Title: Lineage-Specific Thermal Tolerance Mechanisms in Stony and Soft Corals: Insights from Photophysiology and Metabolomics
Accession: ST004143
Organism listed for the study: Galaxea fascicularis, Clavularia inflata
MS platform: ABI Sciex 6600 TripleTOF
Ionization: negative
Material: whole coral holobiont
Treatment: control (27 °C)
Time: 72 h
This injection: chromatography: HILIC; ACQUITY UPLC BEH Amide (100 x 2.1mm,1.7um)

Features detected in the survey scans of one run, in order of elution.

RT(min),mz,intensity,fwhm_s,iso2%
0.62,285.073,3.6e6,3,-
0.63,821.545,1.4e7,5,-
0.63,365.135,1.1e7,2,-
0.63,324.109,1.0e7,3,-
0.63,937.514,1.0e7,5,-
0.63,491.142,9.9e6,5,-
0.63,225.052,3.4e6,12,-
0.63,272.077,3.3e6,3,-
0.64,356.135,1.3e7,3,-
0.64,464.167,1.1e7,4,-
0.64,236.990,1.0e7,3,-
0.64,256.046,9.7e6,3,-
0.64,299.088,7.9e6,3,-
0.64,248.020,7.8e6,5,-
0.64,865.513,7.5e6,5,-
0.64,174.067,6.0e6,6,-
0.64,165.989,5.3e6,7,-
0.64,222.041,2.5e6,14,-
0.65,295.301,1.1e7,3,-
0.65,793.514,9.5e6,5,-
0.65,809.545,9.1e6,3,-
0.65,281.285,8.7e6,3,-
0.65,271.047,8.4e6,3,-
0.65,100.817,8.2e6,3,-
0.65,427.261,7.6e6,3,-
0.65,171.066,6.9e6,9,-
0.65,253.254,6.3e6,3,-
0.65,153.031,6.2e6,4,-
0.65,111.045,5.3e6,3,-
0.65,100.815,5.2e6,3,-
0.65,258.187,5.1e6,7,-
0.65,112.043,4.7e6,5,-
0.65,325.104,4.5e6,3,-
0.65,445.273,4.4e6,3,-
0.65,181.051,3.8e6,8,-
0.65,200.057,3.7e6,10,-
0.65,418.262,3.7e6,3,-
0.66,199.061,1.3e7,5,-
0.66,401.128,1.3e7,6,-
0.66,78.959,1.2e7,3,-
0.66,386.109,1.1e7,6,-
0.66,589.326,1.1e7,2,-
0.66,602.329,1.1e7,2,-
0.66,490.331,9.8e6,3,-
0.66,317.089,9.4e6,3,-
0.66,435.251,8.5e6,3,-
0.66,492.310,8.3e6,3,-
0.66,547.351,8.1e6,3,-
0.66,441.322,7.3e6,4,-
0.66,505.203,7.2e6,4,-
0.66,229.196,6.9e6,3,-
0.66,463.282,5.7e6,4,-
0.66,435.203,5.3e6,3,-
0.66,193.098,5.1e6,5,-
0.66,143.025,4.2e6,3,-
0.66,196.025,3.5e6,13,-
0.66,275.069,3.2e6,7,-
0.66,208.025,2.9e6,5,-
0.67,413.290,1.3e7,3,-
0.67,480.380,1.3e7,3,-
0.67,680.514,1.2e7,3,-
0.67,83.025,1.1e7,7,-
0.67,165.031,1.0e7,6,-
0.67,375.290,9.6e6,3,-
0.67,347.259,9.1e6,3,-
0.67,153.019,9.0e6,4,-
0.67,487.331,8.5e6,3,-
0.67,92.025,8.4e6,2,-
0.67,315.197,7.4e6,5,-
0.67,373.275,7.2e6,4,-
0.67,268.083,7.0e6,8,-
0.67,363.254,5.3e6,3,-
0.67,289.181,5.2e6,3,-
0.67,411.311,4.7e6,2,-
0.67,371.259,4.0e6,3,-
0.67,345.243,2.9e6,3,-
0.68,148.040,9.9e6,5,-
0.68,381.265,4.1e6,3,-
0.68,509.348,3.5e6,3,-
0.69,269.024,9.2e6,5,-
0.69,750.553,7.8e6,3,-
0.69,106.041,7.4e6,13,-
0.69,215.056,6.6e6,9,-
0.69,87.020,6.6e6,12,-
0.69,1069.557,6.2e6,9,-
0.69,122.996,6.0e6,3,-
0.69,135.020,5.8e6,13,-
0.69,111.009,5.2e6,11,-
0.69,588.412,4.0e6,4,-
0.69,237.088,3.4e6,5,-
0.69,133.004,3.2e6,4,-
0.69,528.260,3.0e6,7,-
0.69,142.027,2.7e6,6,-
0.69,355.264,2.4e6,3,-
0.69,118.041,1.7e6,9,-
0.70,91.030,1.2e7,12,-
0.70,79.030,7.0e6,13,-
0.70,440.131,5.5e6,5,-
0.70,736.537,5.4e6,4,-
0.70,393.131,4.4e6,3,-
0.70,201.040,4.3e6,11,-
0.70,82.030,4.0e6,15,-
0.70,99.009,3.2e6,4,-
0.70,477.359,2.2e6,3,-
0.70,470.255,1.9e6,9,-
0.70,134.036,1.7e6,7,-
0.72,215.002,6.8e6,15,-
0.72,99.020,6.7e6,12,-
0.72,253.029,6.1e6,5,-
0.72,92.998,4.2e6,5,-
0.72,329.249,4.1e6,7,-
0.72,167.054,3.3e6,5,-
0.72,227.031,2.9e6,10,-
0.72,121.017,2.1e6,6,-
0.72,95.025,2.0e6,13,-
0.72,112.999,1.9e6,13,-
0.72,125.996,1.7e6,7,-
0.73,236.024,4.4e6,9,-
0.73,122.976,4.3e6,6,-
0.73,183.049,3.2e6,5,-
0.73,188.047,3.1e6,6,-
0.73,183.031,3.1e6,16,-
0.73,467.142,3.1e6,3,-
0.74,149.987,8.0e6,5,-
0.74,129.056,5.1e6,13,-
0.74,307.265,5.0e6,4,-
0.74,528.310,4.4e6,3,-
0.74,110.036,3.3e6,9,-
0.74,163.015,2.7e6,3,-
0.74,153.039,1.9e6,4,-
0.74,164.035,1.5e6,7,-
0.75,241.083,7.0e6,9,-
0.75,259.243,6.3e6,9,-
0.75,223.061,5.5e6,3,-
0.75,379.983,4.6e6,5,-
0.75,308.125,4.4e6,3,-
0.75,133.992,4.3e6,7,-
0.75,297.280,4.0e6,5,-
0.75,157.051,3.9e6,4,-
0.75,293.249,3.6e6,7,-
0.75,75.009,2.6e6,11,-
0.76,141.019,6.3e6,17,-
0.76,82.041,3.2e6,10,-
0.76,257.228,3.2e6,5,-
0.76,169.087,2.9e6,7,-
0.76,456.126,2.2e6,4,-
0.76,193.051,2.2e6,3,-
0.76,311.223,2.1e6,7,-
0.76,483.137,2.0e6,3,-
0.76,337.239,2.0e6,7,-
0.77,269.249,8.2e6,3,-
0.77,136.040,6.8e6,4,-
0.77,267.233,6.2e6,3,-
0.77,274.093,4.8e6,6,-
0.77,439.342,4.6e6,3,-
0.77,285.073,4.4e6,8,-
0.77,614.184,4.2e6,3,-
0.77,469.121,3.7e6,3,-
0.77,108.020,3.4e6,14,-
0.77,100.999,3.3e6,11,-
0.77,494.117,3.0e6,3,-
0.77,290.212,2.9e6,4,-
0.77,240.176,2.5e6,6,-
0.77,248.582,2.3e6,9,-
0.77,364.115,2.2e6,3,-
0.77,180.016,2.1e6,9,-
0.77,99.045,1.9e6,7,-
0.77,191.083,1.8e6,14,-
0.77,129.970,1.7e6,20,-
0.77,174.056,1.5e6,7,-
0.78,125.024,9.1e6,16,-
0.78,93.009,9.0e6,12,-
0.78,203.083,8.9e6,3,-
0.78,168.030,5.7e6,15,-
0.78,89.014,5.4e6,14,-
0.78,589.215,4.9e6,3,-
0.78,805.550,4.5e6,3,-
0.78,233.034,4.3e6,8,-
0.78,83.014,4.1e6,9,-
0.78,247.072,3.9e6,3,-
0.78,181.062,3.8e6,4,-
0.78,361.202,3.7e6,3,-
0.78,309.207,3.6e6,7,-
0.78,274.003,3.4e6,13,-
0.78,619.333,3.2e6,8,-
0.78,173.046,2.8e6,3,-
0.78,249.028,2.7e6,5,-
0.78,414.229,2.3e6,3,-
0.78,137.036,2.1e6,13,-
0.78,120.057,1.9e6,11,-
0.78,89.024,1.9e6,11,-
0.78,218.046,1.7e6,3,-
0.78,115.051,1.6e6,5,-
0.78,311.169,1.3e6,3,-
0.79,113.024,1.3e7,8,-
0.79,411.312,1.1e7,3,-
0.79,150.922,1.0e7,9,-
0.79,276.047,7.2e6,4,-
0.79,87.009,7.2e6,13,-
0.79,115.040,5.7e6,8,-
0.79,161.046,5.7e6,9,-
0.79,71.014,5.0e6,7,-
0.79,135.031,4.7e6,7,-
0.79,307.192,4.0e6,5,-
0.79,171.030,3.7e6,7,-
0.79,233.041,3.2e6,5,-
0.79,453.126,3.1e6,4,-
0.79,179.071,2.7e6,5,-
0.79,551.163,2.6e6,4,-
0.79,305.176,2.1e6,6,-
0.79,81.035,1.9e6,9,-
0.79,129.019,1.5e6,7,-
0.79,276.197,1.3e6,7,-
0.79,181.038,1.3e6,6,-
0.80,103.015,1.2e7,12,-
0.80,148.924,1.0e7,6,-
0.80,371.259,7.7e6,3,-
0.80,265.083,5.0e6,3,-
0.80,326.063,4.1e6,5,-
0.80,997.557,3.8e6,9,-
0.80,260.052,2.9e6,11,-
0.80,260.078,2.5e6,8,-
0.80,109.041,1.8e6,11,-
0.80,242.013,1.5e6,11,-
0.80,161.036,1.5e6,3,-
0.80,338.992,1.3e6,3,-
0.80,441.116,1.2e6,6,-
0.80,189.006,1.2e6,13,-
0.81,445.309,1.1e7,4,-
0.81,142.051,1.1e7,7,-
0.81,645.353,1.1e7,3,-
0.81,295.301,5.9e6,4,-
0.81,631.337,5.1e6,4,-
0.81,296.078,5.0e6,5,-
0.81,821.545,4.4e6,5,-
0.81,629.358,4.1e6,3,-
0.81,115.030,2.2e6,7,-
0.81,415.179,1.9e6,5,-
0.83,106.981,1.4e7,3,-
0.83,429.277,1.4e7,3,-
0.83,78.919,1.3e7,5,-
0.83,281.285,5.1e6,3,-
0.83,310.068,3.6e6,5,-
0.83,615.341,3.1e6,3,-
0.83,230.997,2.3e6,13,-
0.83,175.051,2.2e6,7,-
0.83,136.015,2.0e6,18,-
0.83,835.563,1.7e6,4,-
0.83,171.049,1.7e6,17,-
0.84,207.045,1.0e7,6,-
0.84,139.051,7.1e6,5,-
0.84,261.062,6.4e6,5,-
0.84,345.243,6.2e6,4,-
0.84,100.817,4.7e6,3,-
0.84,810.479,4.2e6,3,-
0.84,121.004,4.2e6,74,-
0.84,427.262,3.9e6,4,-
0.84,415.262,2.4e6,3,-
0.84,517.203,2.2e6,3,-
0.84,387.254,2.0e6,7,-
0.84,589.326,1.6e6,3,-
0.84,234.125,1.3e6,3,-
0.85,503.187,1.4e7,4,-
0.85,134.000,6.9e6,83,-
0.85,592.326,6.7e6,5,-
0.85,807.529,6.3e6,4,-
0.85,829.513,6.1e6,4,-
0.85,212.002,4.4e6,14,-
0.85,230.013,3.7e6,37,-
0.85,812.494,2.7e6,3,-
0.85,450.152,2.3e6,4,-
0.85,102.010,2.3e6,13,-
0.85,418.266,2.1e6,4,-
0.85,94.005,1.8e6,6,-
0.85,80.014,1.7e6,3,-
0.85,100.815,1.6e6,4,-
0.85,137.995,1.6e6,5,-
0.86,135.012,1.3e7,11,-
0.86,175.149,1.0e7,3,-
0.86,353.233,9.6e6,3,-
0.86,299.089,4.8e6,5,-
0.86,392.248,3.9e6,5,-
0.86,245.012,3.7e6,12,-
0.86,253.254,3.3e6,3,-
0.86,793.515,2.6e6,3,-
0.86,603.306,2.1e6,4,-
0.86,283.003,2.0e6,11,-
0.86,185.010,1.9e6,14,-
0.87,391.286,1.1e7,3,-
0.87,184.025,9.5e6,5,-
0.87,347.259,9.4e6,3,-
0.87,116.025,8.0e6,76,-
0.87,79.957,6.8e6,21,-
0.87,315.197,5.7e6,3,-
0.87,409.296,2.5e6,4,-
0.87,193.098,2.2e6,3,-
0.87,174.067,2.1e6,5,-
0.87,146.000,1.6e6,12,-
0.88,709.433,4.5e6,4,-
0.88,533.233,1.4e6,3,-
0.88,107.980,1.3e6,5,-
0.88,849.401,1.3e6,4,-
0.89,325.202,3.7e6,3,-
0.89,507.168,3.2e6,4,-
0.89,483.188,2.7e6,3,-
0.89,338.055,2.6e6,12,-
0.89,547.351,2.1e6,9,-
0.90,365.018,4.2e6,4,-
0.90,140.919,3.9e6,8,-
0.90,505.170,2.6e6,6,-
0.90,485.186,2.3e6,4,-
0.90,881.394,2.1e6,2,-
0.90,421.044,1.6e6,3,-
0.90,473.050,1.1e6,5,-
0.91,491.067,7.1e6,3,-
0.91,363.020,3.8e6,4,-
0.91,142.917,3.7e6,7,-
0.91,271.047,1.8e6,6,-
0.91,198.799,1.6e6,7,-
0.91,471.053,1.2e6,5,-
0.92,240.751,8.7e6,8,-
0.92,158.845,7.3e6,5,-
0.92,162.841,7.3e6,5,-
0.92,181.842,6.6e6,9,-
0.92,493.065,6.1e6,4,-
0.92,317.089,6.0e6,7,-
0.92,328.937,4.9e6,3,-
0.92,326.939,4.8e6,3,-
0.92,243.766,3.5e6,7,-
0.92,324.986,2.9e6,5,-
0.92,421.008,2.4e6,4,-
0.92,419.010,2.1e6,5,-
0.92,179.868,1.9e6,4,-
0.92,560.307,1.6e6,8,-
0.92,344.891,1.2e6,3,-
0.92,281.999,1.1e6,5,-
0.92,170.011,1.1e6,15,-
0.92,200.797,1.1e6,3,-
0.94,652.344,5.8e6,6,84
0.94,177.870,3.5e6,5,-
0.94,176.850,3.4e6,9,-
0.94,399.013,1.8e6,5,-
0.94,562.305,1.7e6,7,-
0.94,172.918,1.5e6,8,-
0.94,397.016,1.5e6,7,-
0.94,196.801,1.3e6,4,-
0.94,643.249,1.3e6,7,-
0.94,170.920,1.2e6,6,-
0.95,184.823,8.2e6,7,-
0.95,180.827,7.2e6,7,-
0.95,239.970,5.8e6,6,-
0.95,321.040,5.7e6,8,-
0.95,236.756,2.9e6,9,-
0.95,638.328,2.5e6,7,106
0.95,241.768,1.6e6,7,-
0.95,251.970,1.5e6,4,-
0.95,349.071,1.4e6,6,-
0.95,208.889,1.1e6,4,-
0.96,237.972,6.6e6,6,-
0.96,213.052,3.6e6,8,-
0.96,363.254,3.2e6,13,-
0.96,322.988,2.4e6,6,-
0.96,182.841,2.2e6,8,-
0.96,393.130,1.9e6,6,-
0.96,245.763,1.6e6,7,-
0.96,136.004,8.4e5,6,-
0.97,182.825,1.3e7,7,-
0.97,238.754,8.5e6,7,-
0.97,242.749,3.0e6,9,-
0.97,294.954,2.0e6,5,-
0.97,515.123,1.8e6,3,-
0.97,698.368,1.6e6,3,-
0.97,295.191,1.5e6,5,-
0.97,233.042,1.4e6,6,-
0.97,249.972,1.2e6,5,-
0.97,177.990,8.9e5,7,-
0.98,864.541,8.6e6,6,-
0.98,677.346,8.0e6,3,-
0.98,179.844,7.3e6,9,-
0.98,675.348,6.6e6,4,-
0.98,684.352,2.2e6,3,-
0.98,513.125,1.6e6,5,-
0.98,682.354,1.6e6,3,-
0.98,219.078,9.0e5,5,-
0.99,670.336,1.4e7,3,-
0.99,264.983,1.2e7,5,-
0.99,266.981,1.2e7,4,-
0.99,668.339,1.0e7,4,-
0.99,937.514,8.0e6,10,34
0.99,595.422,4.1e6,5,-
0.99,78.925,2.3e6,7,-
0.99,385.260,1.9e6,4,-
0.99,350.024,1.8e6,3,-
0.99,285.976,1.7e6,3,-
0.99,532.275,1.3e6,6,-
0.99,283.978,1.2e6,3,-
0.99,195.078,9.1e5,6,-
1.00,862.541,7.5e6,6,-
1.00,229.002,7.5e6,7,-
1.00,381.265,5.7e6,7,-
